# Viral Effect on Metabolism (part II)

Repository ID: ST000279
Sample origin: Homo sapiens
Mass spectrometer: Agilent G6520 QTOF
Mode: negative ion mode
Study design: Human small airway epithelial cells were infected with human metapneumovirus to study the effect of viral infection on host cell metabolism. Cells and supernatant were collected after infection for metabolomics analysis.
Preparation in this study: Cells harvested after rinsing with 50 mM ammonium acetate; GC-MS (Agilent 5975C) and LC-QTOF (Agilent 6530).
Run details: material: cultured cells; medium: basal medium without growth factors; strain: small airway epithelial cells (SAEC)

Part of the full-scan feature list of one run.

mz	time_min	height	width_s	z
502.250	13.38	1.1e3	36	-
345.088	13.39	1.5e3	37	-
583.344	13.39	1.2e3	13	-
444.242	13.39	1.2e3	5	-
154.062	13.39	1.1e3	28	-
488.282	13.41	2.0e3	35	-
209.068	13.41	1.8e3	24	-
249.026	13.43	3.5e3	21	-
489.281	13.43	3.1e3	59	-
474.272	13.43	1.3e3	9	-
450.314	13.44	1.6e3	15	-
271.017	13.44	1.4e3	7	-
530.306	13.44	1.2e3	27	-
463.280	13.46	1.8e3	15	-
491.271	13.46	1.2e3	10	-
513.286	13.48	1.6e3	52	-
471.262	13.48	1.6e3	10	-
503.277	13.48	1.6e3	28	-
310.881	13.48	1.3e3	15	-
351.097	13.48	1.2e3	7	-
274.053	13.49	1.8e3	79	-
414.252	13.49	1.6e3	33	-
662.369	13.49	1.3e3	60	-
271.080	13.49	1.2e3	33	-
472.254	13.51	1.6e3	56	-
637.343	13.53	1.4e3	18	-
330.985	13.53	1.1e3	16	-
487.281	13.54	3.7e3	85	-
365.235	13.54	1.4e3	16	-
448.267	13.56	1.9e3	74	-
470.254	13.56	1.8e3	85	-
418.249	13.56	1.4e3	18	-
462.275	13.56	1.2e3	13	-
258.921	13.56	1.2e3	18	-
625.395	13.56	1.1e3	15	-
461.285	13.58	3.0e3	81	-
471.267	13.58	1.2e3	10	-
445.277	13.58	1.2e3	6	-
168.037	13.61	3.7e3	12	-
182.059	13.61	3.5e3	14	-
663.352	13.61	1.4e3	41	-
230.992	13.61	1.3e3	16	-
96.970	13.63	2.9e3	15	-
244.057	13.63	2.0e3	17	-
609.357	13.63	1.4e3	24	-
351.092	13.63	1.3e3	22	-
388.133	13.63	1.1e3	65	-
242.079	13.64	1.9e3	16	-
460.303	13.64	1.6e3	22	-
167.036	13.64	1.1e3	18	-
195.033	13.64	1.1e3	29	-
391.247	13.66	1.9e3	29	-
261.127	13.66	1.6e3	79	-
325.023	13.68	1.6e3	9	-
471.261	13.68	1.4e3	20	-
540.311	13.68	1.2e3	38	-
78.959	13.69	2.0e3	13	-
530.964	13.69	1.8e3	11	-
444.244	13.71	1.1e3	42	-
477.317	13.71	1.1e3	27	-
673.475	13.71	1.1e3	11	1
72.970	13.71	1.1e3	30	-
480.969	13.73	2.4e3	11	-
638.952	13.73	2.2e3	10	-
445.272	13.73	1.3e3	9	-
592.329	13.74	1.4e3	57	-
645.448	13.74	1.2e3	15	-
588.954	13.76	2.4e3	10	-
474.272	13.76	1.4e3	22	-
174.957	13.76	1.4e3	35	-
671.460	13.76	1.3e3	12	-
538.958	13.78	2.4e3	13	-
220.065	13.78	2.2e3	133	-
516.286	13.78	1.3e3	6	-
517.285	13.79	1.6e3	81	-
228.931	13.79	1.2e3	53	-
430.972	13.81	2.4e3	13	-
326.850	13.81	1.8e3	50	-
263.105	13.81	1.3e3	31	-
490.288	13.81	1.2e3	45	-
365.229	13.83	1.6e3	9	-
334.143	13.83	1.3e3	45	-
473.285	13.84	2.8e3	14	-
263.039	13.84	2.1e3	38	-
365.110	13.84	1.2e3	72	-
404.232	13.84	1.2e3	23	-
262.075	13.86	1.7e3	76	-
635.359	13.86	1.7e3	49	-
529.282	13.86	1.5e3	49	-
339.033	13.86	1.3e3	34	-
194.941	13.88	1.3e3	18	-
253.071	13.88	1.3e3	7	-
583.352	13.88	1.2e3	28	-
603.347	13.89	1.1e3	62	-
244.906	13.91	2.1e3	75	-
515.293	13.91	1.8e3	39	-
351.093	13.91	1.5e3	43	-
271.022	13.91	1.4e3	5	-
297.203	13.91	1.1e3	20	-
260.880	13.93	2.1e3	56	-
